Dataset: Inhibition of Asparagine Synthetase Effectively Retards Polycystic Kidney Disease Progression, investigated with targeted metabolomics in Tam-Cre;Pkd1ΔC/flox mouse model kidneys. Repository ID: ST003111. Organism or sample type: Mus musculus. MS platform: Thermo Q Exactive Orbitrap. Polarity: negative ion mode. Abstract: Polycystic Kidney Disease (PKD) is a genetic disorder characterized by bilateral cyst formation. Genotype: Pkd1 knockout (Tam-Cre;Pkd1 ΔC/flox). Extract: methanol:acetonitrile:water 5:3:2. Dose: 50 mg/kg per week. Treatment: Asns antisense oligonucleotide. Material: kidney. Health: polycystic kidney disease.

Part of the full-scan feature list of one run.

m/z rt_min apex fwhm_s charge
214.859 3.96 2.5e5 14 -
372.808 3.96 2.0e5 10 1
218.852 3.96 1.3e5 14 -
334.797 3.96 2.4e5 17 -
339.796 3.96 1.9e5 17 -
117.929 3.97 6.3e5 1 -
83.025 3.97 3.0e5 2 -
106.041 3.97 2.8e5 2 1
159.894 3.97 2.1e5 2 -
156.921 3.97 9.5e4 28 -
342.798 3.98 1.6e5 17 -
161.100 3.98 1.1e5 14 -
316.779 3.98 3.3e5 11 -
118.927 3.98 1.6e5 3 -
317.779 4.00 1.1e5 11 -
159.894 4.01 2.1e5 35 -
83.025 4.02 3.1e5 2 -
106.041 4.02 2.5e5 2 -
117.929 4.03 5.5e5 2 -
118.927 4.03 1.4e5 2 -
117.929 4.04 5.1e5 3 -
83.025 4.05 4.1e5 2 -
158.893 4.05 1.1e5 28 -
78.919 4.06 4.0e5 3 -
106.041 4.08 3.6e5 3 -
195.906 4.08 4.3e5 4 -
195.906 4.10 4.8e5 7 -
78.919 4.10 3.7e5 2 -
121.030 4.11 7.3e4 10 -
220.914 4.12 8.6e4 31 -
109.041 4.13 1.6e5 8 -
84.991 4.13 1.6e5 2 -
228.932 4.14 7.0e4 7 -
204.971 4.15 1.8e5 11 -
286.974 4.15 8.0e4 7 -
352.945 4.15 7.0e4 8 -
127.001 4.15 7.2e5 6 1
112.986 4.15 2.5e5 10 -
181.009 4.15 1.1e5 8 -
246.981 4.15 9.7e4 11 -
100.986 4.15 9.3e4 10 -
310.935 4.15 8.9e4 8 -
162.960 4.15 8.3e4 7 -
99.006 4.15 2.5e5 7 -
84.991 4.15 1.8e5 2 -
270.942 4.15 9.7e4 8 -
176.984 4.15 6.6e4 7 -
126.965 4.18 4.7e5 4 -
114.934 4.19 1.5e5 3 -
117.929 4.20 3.1e5 39 -
89.024 4.20 2.2e5 4 -
121.030 4.21 7.1e4 3 -
195.906 4.22 3.8e5 2 -
94.981 4.22 3.4e5 9 -
80.917 4.23 3.9e5 8 -
109.041 4.23 2.1e5 5 -
68.014 4.24 2.2e5 6 -
106.041 4.24 3.7e5 9 -
114.934 4.25 1.3e5 12 -
78.919 4.25 3.8e5 9 -
106.041 4.27 3.5e5 15 -
121.030 4.27 7.3e4 2 -
89.024 4.28 2.2e5 4 -
65.015 4.31 1.3e5 9 -
78.919 4.31 3.9e5 4 -
107.025 4.31 6.6e4 4 -
126.965 4.32 4.8e5 5 -
121.030 4.32 8.7e4 4 -
80.917 4.33 3.8e5 1 -
89.024 4.33 2.2e5 2 -
141.017 4.34 5.2e5 2 -
127.001 4.34 3.5e5 2 -
195.906 4.34 3.2e5 7 -
94.981 4.34 2.8e5 1 -
109.041 4.35 2.5e5 7 -
95.025 4.35 1.2e5 27 -
122.036 4.35 7.2e4 4 -
141.017 4.36 4.9e5 4 -
65.015 4.36 1.5e5 6 1
121.030 4.36 8.0e4 5 -
127.001 4.37 3.4e5 4 -
68.014 4.37 3.1e5 11 -
99.020 4.37 1.3e5 15 -
109.041 4.38 2.0e5 2 -
75.009 4.41 2.0e5 9 -
74.025 4.42 2.2e5 33 -
126.965 4.42 4.8e5 7 -
112.986 4.42 1.7e5 11 -
89.024 4.43 2.2e5 3 -
121.030 4.43 8.4e4 3 -
122.036 4.43 6.5e4 8 -
109.041 4.44 1.9e5 2 -
99.020 4.44 1.3e5 2 -
74.025 4.44 2.2e5 2 -
89.024 4.48 2.3e5 3 -
109.041 4.48 1.8e5 1 -
127.001 4.49 3.2e5 6 -
121.030 4.49 7.4e4 2 -
132.923 4.50 1.6e5 19 -
89.024 4.50 2.3e5 1 -
112.986 4.50 1.7e5 2 -
103.004 4.51 1.3e5 15 -
195.906 4.52 2.4e5 2 -
132.923 4.52 1.6e5 6 -
80.917 4.53 4.2e5 5 -
85.004 4.53 9.6e4 12 -
126.965 4.54 5.0e5 3 -
68.014 4.54 3.3e5 22 -
98.025 4.54 2.6e5 21 -
126.965 4.55 4.9e5 2 -
80.917 4.55 4.1e5 2 -
75.009 4.55 3.2e5 4 -
98.025 4.55 2.5e5 3 -
103.004 4.55 1.2e5 1 -
112.986 4.57 1.6e5 5 -
103.004 4.57 1.4e5 1 -
72.009 4.57 1.2e5 21 -
127.001 4.58 2.9e5 3 -
141.017 4.58 3.7e5 2 -
106.041 4.58 1.8e5 6 -
126.965 4.59 5.0e5 2 -
151.040 4.59 2.2e5 52 -
75.009 4.59 3.0e5 4 -
121.030 4.60 8.9e4 4 -
80.917 4.60 4.2e5 2 -
127.001 4.60 3.1e5 2 -
134.895 4.60 2.1e5 3 -
112.986 4.60 1.7e5 2 -
109.041 4.60 1.6e5 5 -
103.004 4.60 1.5e5 3 -
74.025 4.60 2.4e5 9 -
195.906 4.61 2.2e5 3 -
126.965 4.63 5.0e5 2 -
132.923 4.63 1.6e5 5 -
85.004 4.63 1.2e5 6 -
89.024 4.64 2.3e5 5 1
127.001 4.64 3.0e5 2 -
141.017 4.64 3.3e5 2 -
112.986 4.66 1.7e5 2 -
121.030 4.66 9.2e4 2 -
75.009 4.66 3.4e5 4 -
151.040 4.66 2.1e5 7 -
116.035 4.66 9.4e4 29 -
89.024 4.67 2.3e5 2 -
126.965 4.67 4.9e5 2 -
80.917 4.68 4.3e5 5 -
127.001 4.68 2.8e5 2 -
109.041 4.68 1.5e5 5 -
85.004 4.68 1.4e5 1 -
69.009 4.68 1.2e5 23 -
95.025 4.68 9.7e4 14 -
112.986 4.68 1.6e5 1 -
106.041 4.68 1.5e5 14 -
127.001 4.69 2.8e5 1 -
121.030 4.69 8.5e4 2 -
112.986 4.70 1.7e5 6 -
126.965 4.71 4.8e5 2 -
127.001 4.71 2.9e5 4 -
87.009 4.71 8.2e4 6 -
121.030 4.71 9.0e4 2 -
75.009 4.72 3.3e5 3 -
99.020 4.72 1.5e5 18 -
132.923 4.72 1.5e5 2 -
74.025 4.73 2.6e5 7 -
89.024 4.73 2.3e5 2 -
113.036 4.73 1.7e5 33 -
115.040 4.73 1.1e5 25 -
126.965 4.75 4.8e5 2 -
85.004 4.75 1.5e5 3 -
141.017 4.76 3.3e5 1 -
80.917 4.76 4.0e5 2 -
103.004 4.77 1.7e5 9 -
86.025 4.77 1.6e5 37 -
126.965 4.77 5.0e5 2 -
109.041 4.77 1.5e5 3 -
69.009 4.77 1.4e5 6 -
115.051 4.78 2.9e5 41 -
121.030 4.78 8.9e4 5 -
75.009 4.78 3.6e5 2 -
89.024 4.78 2.4e5 3 -
99.020 4.78 1.4e5 4 -
85.004 4.78 1.3e5 1 -
127.001 4.80 2.8e5 5 -
134.895 4.80 2.0e5 12 -
141.017 4.81 3.5e5 2 -
75.009 4.82 3.6e5 3 -
89.024 4.82 2.2e5 2 -
121.030 4.82 8.9e4 2 -
126.965 4.84 5.0e5 9 -
85.004 4.84 1.4e5 4 -
132.923 4.86 1.8e5 11 -
69.009 4.87 1.3e5 7 -
75.009 4.87 4.2e5 9 -
68.014 4.87 3.3e5 11 -
98.025 4.87 2.9e5 21 -
85.004 4.87 1.5e5 8 -
109.041 4.88 1.6e5 6 -
103.004 4.89 1.7e5 6 1
106.041 4.91 1.2e5 2 -
121.030 4.91 9.0e4 2 -
80.917 4.91 4.1e5 8 -
74.025 4.91 2.6e5 5 -
93.021 4.92 9.3e4 11 -
83.025 4.92 8.1e5 3 -
99.020 4.94 1.4e5 2 -
115.051 4.94 2.7e5 7 -
109.041 4.94 1.3e5 1 -
141.017 4.95 3.3e5 2 -
132.923 4.95 1.5e5 2 -
127.001 4.96 2.8e5 8 -
86.025 4.96 1.7e5 2 -
109.041 4.96 1.4e5 2 -
126.965 4.97 5.0e5 2 -
106.041 4.98 1.1e5 4 -
